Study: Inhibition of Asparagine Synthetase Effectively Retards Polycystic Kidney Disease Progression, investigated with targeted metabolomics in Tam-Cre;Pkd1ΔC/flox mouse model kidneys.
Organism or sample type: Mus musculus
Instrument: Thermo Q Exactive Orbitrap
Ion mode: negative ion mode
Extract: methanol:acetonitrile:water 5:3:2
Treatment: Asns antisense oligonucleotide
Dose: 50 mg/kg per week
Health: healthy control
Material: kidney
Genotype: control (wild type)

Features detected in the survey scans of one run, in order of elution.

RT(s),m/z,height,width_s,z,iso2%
168,85.030,7.7e4,4,-,-
168,239.060,5.3e5,2,-,-
168,223.028,2.1e5,2,-,-
168,273.098,2.0e5,4,-,-
168,826.561,1.6e5,2,-,-
169,99.926,5.6e5,2,-,-
169,168.989,1.1e5,5,-,-
169,65.015,1.0e5,2,-,-
169,227.015,8.9e4,7,-,-
169,418.299,8.5e4,4,-,-
169,766.512,7.1e4,6,-,-
169,259.119,1.2e5,3,-,-
169,367.272,1.1e5,4,-,-
169,273.134,9.7e4,14,-,-
169,671.466,9.7e4,7,-,-
169,337.205,8.3e4,1,-,-
169,185.082,7.9e4,3,-,-
169,865.579,2.2e5,15,-,-
169,255.088,1.4e5,6,-,-
169,108.423,9.9e4,15,-,-
169,237.099,9.1e4,5,-,-
170,509.261,8.6e4,4,-,-
170,136.965,8.5e4,2,-,-
170,93.824,7.2e4,8,-,-
170,299.259,3.1e5,2,-,-
170,843.595,1.5e5,19,-,-
170,892.607,8.7e4,5,-,-
170,539.326,8.5e4,10,-,-
170,927.525,7.7e4,6,-,-
170,82.954,7.3e4,4,-,-
170,207.106,1.7e5,15,-,-
170,419.320,8.5e4,4,-,-
170,185.118,7.7e4,4,-,-
170,393.312,7.1e4,4,-,-
170,144.923,9.5e4,14,-,-
170,327.180,9.3e4,3,-,-
171,88.004,3.6e5,30,-,-
171,850.560,3.0e5,14,-,-
171,339.327,2.3e5,6,-,-
171,392.318,2.1e5,9,-,-
171,97.328,1.7e5,3,-,-
171,121.030,1.7e5,6,-,-
171,804.572,1.3e5,10,-,-
171,72.993,1.1e5,7,-,-
171,846.615,1.0e5,12,-,-
171,213.077,9.3e4,9,-,-
171,375.281,9.2e4,2,-,-
171,723.478,7.6e4,5,-,-
171,365.247,3.4e5,2,1,53
171,136.863,1.7e5,4,-,-
171,922.491,1.6e5,17,-,-
171,375.276,3.4e5,3,1,-
171,869.610,1.1e5,11,1,-
171,229.072,8.9e4,9,-,-
171,128.035,8.3e4,14,-,-
171,445.336,7.9e4,8,-,-
171,112.988,1.6e5,2,-,-
171,248.582,1.5e5,2,-,-
171,819.594,1.0e5,5,-,-
171,433.333,9.3e4,2,-,-
171,340.330,8.0e4,4,-,-
171,787.532,7.9e4,3,-,-
171,611.329,7.7e4,3,-,-
172,609.528,4.3e5,2,-,-
172,771.518,3.6e5,3,-,-
172,875.493,3.1e5,13,-,-
172,854.592,2.1e5,6,1,-
172,97.328,1.8e5,3,-,-
172,547.422,1.4e5,4,-,-
172,521.387,1.3e5,9,-,-
172,487.206,1.2e5,3,-,-
172,829.579,1.2e5,9,-,-
172,471.332,1.1e5,2,-,-
172,171.066,9.4e4,12,-,-
172,827.564,9.0e4,11,-,-
172,430.215,8.6e4,2,-,-
172,269.212,7.5e4,4,-,-
172,569.329,7.5e4,10,-,-
172,558.402,7.4e4,2,-,-
172,243.124,7.2e4,9,-,-
172,337.205,1.7e5,2,-,-
172,146.912,9.9e4,19,-,-
172,361.278,8.9e4,11,-,-
172,305.249,8.1e5,2,1,-
172,715.610,2.2e5,2,-,-
172,635.544,1.0e5,3,-,-
172,152.002,9.8e4,33,-,-
172,287.223,9.2e4,2,-,-
173,126.965,6.5e5,16,-,-
173,772.522,1.3e5,4,-,-
173,365.343,1.2e5,8,-,-
173,389.336,1.0e5,5,-,-
173,486.273,8.9e4,8,-,-
173,614.563,8.8e4,2,-,-
173,116.893,8.5e4,2,-,-
173,714.263,7.8e4,2,-,-
173,923.494,1.2e5,15,-,-
173,103.040,9.5e4,11,-,-
173,301.129,9.3e4,1,-,-
173,808.513,8.1e4,2,-,-
173,711.289,2.5e5,2,1,-
173,327.254,1.4e5,1,-,-
173,769.204,1.1e5,2,1,-
173,725.996,7.8e4,2,-,-
173,697.273,1.2e5,2,-,-
173,403.289,1.2e5,2,-,-
173,687.244,1.1e5,2,-,-
173,536.406,9.0e4,16,-,-
173,551.362,7.9e4,12,-,-
174,835.534,6.0e5,6,1,-
174,141.017,2.8e5,16,-,-
174,485.348,1.4e5,2,1,-
174,415.307,1.3e5,2,-,-
174,617.482,1.1e5,12,-,-
174,724.486,9.0e4,6,-,-
174,702.597,1.3e5,2,-,-
174,809.518,1.2e5,7,-,-
174,767.543,7.1e4,3,-,-
174,117.932,1.7e5,5,-,-
174,99.926,4.1e5,2,-,-
174,240.077,7.2e4,13,-,-
175,842.592,2.4e5,17,-,-
175,389.331,1.4e5,18,-,-
175,327.180,8.3e4,4,-,-
175,375.277,1.6e5,5,-,-
175,381.337,1.5e5,3,-,-
175,870.622,7.6e4,1,-,-
175,241.072,1.1e5,3,-,-
175,597.529,4.0e5,5,1,-
175,136.863,1.3e5,4,-,-
175,328.232,7.6e4,11,-,-
176,535.403,2.4e5,13,-,-
176,271.228,7.1e4,6,-,-
176,85.030,7.1e4,14,-,-
176,83.025,5.6e5,2,-,-
176,459.119,1.7e5,3,-,-
176,641.591,1.4e5,3,-,-
176,271.119,9.3e4,3,-,-
176,841.579,9.1e4,17,-,-
177,389.294,4.2e5,6,-,-
177,399.097,2.1e5,2,-,-
177,127.001,1.2e5,17,-,-
177,117.926,1.2e5,2,-,-
177,97.328,1.6e5,1,-,-
177,114.020,7.5e4,11,-,-
177,123.902,7.4e4,10,-,-
177,844.607,5.2e5,17,-,-
177,311.296,5.1e5,4,1,-
177,864.577,3.7e5,13,-,-
177,305.249,3.4e5,2,1,-
177,65.015,1.7e5,1,-,-
177,234.976,7.7e4,15,-,-
177,369.268,7.6e4,5,-,-
177,253.217,1.6e5,3,-,-
178,375.277,1.1e5,2,-,-
178,367.241,7.9e4,2,-,-
178,593.373,4.8e5,16,-,-
178,661.560,2.0e5,2,1,-
178,687.579,8.2e4,4,-,-
178,375.309,1.1e5,3,-,-
178,459.351,9.6e4,7,-,-
178,297.244,7.1e4,9,-,-
178,118.933,9.3e5,2,-,-
178,461.349,8.4e4,7,-,-
178,642.594,7.1e4,5,-,-
179,367.270,1.2e5,25,-,-
179,185.082,9.0e4,9,-,-
180,671.565,8.0e4,1,-,-
180,96.009,7.9e4,6,-,-
180,99.926,5.4e5,5,-,-
180,341.270,5.1e5,2,1,-
180,499.364,2.0e5,2,1,-
180,464.315,1.1e5,6,-,-
180,375.277,1.1e5,1,-,-
180,95.728,9.3e4,5,-,-
180,337.311,9.0e4,5,-,-
180,133.992,8.7e4,3,-,-
180,876.499,1.1e5,5,-,-
180,899.565,1.2e5,5,-,-
181,389.293,3.4e5,6,-,-
181,375.278,1.2e5,4,-,-
181,736.491,8.2e4,3,-,-
181,143.035,7.5e4,4,-,-
181,819.550,1.2e5,2,-,-
181,122.976,9.4e4,30,-,-
181,227.093,7.9e4,3,-,-
181,185.075,7.8e4,3,-,-
181,306.201,7.3e4,10,-,-
182,99.926,5.7e5,4,-,-
182,136.863,1.3e5,6,-,-
182,82.954,8.1e4,4,-,-
182,89.024,2.7e5,31,-,-
182,367.215,1.1e5,3,-,-
182,242.176,9.1e4,8,-,-
182,846.616,7.9e4,3,-,-
182,500.720,7.1e4,3,-,-
182,171.139,1.1e5,14,-,-
182,866.584,7.7e4,16,-,-
182,547.422,7.3e4,8,-,-
183,389.296,1.1e5,2,-,-
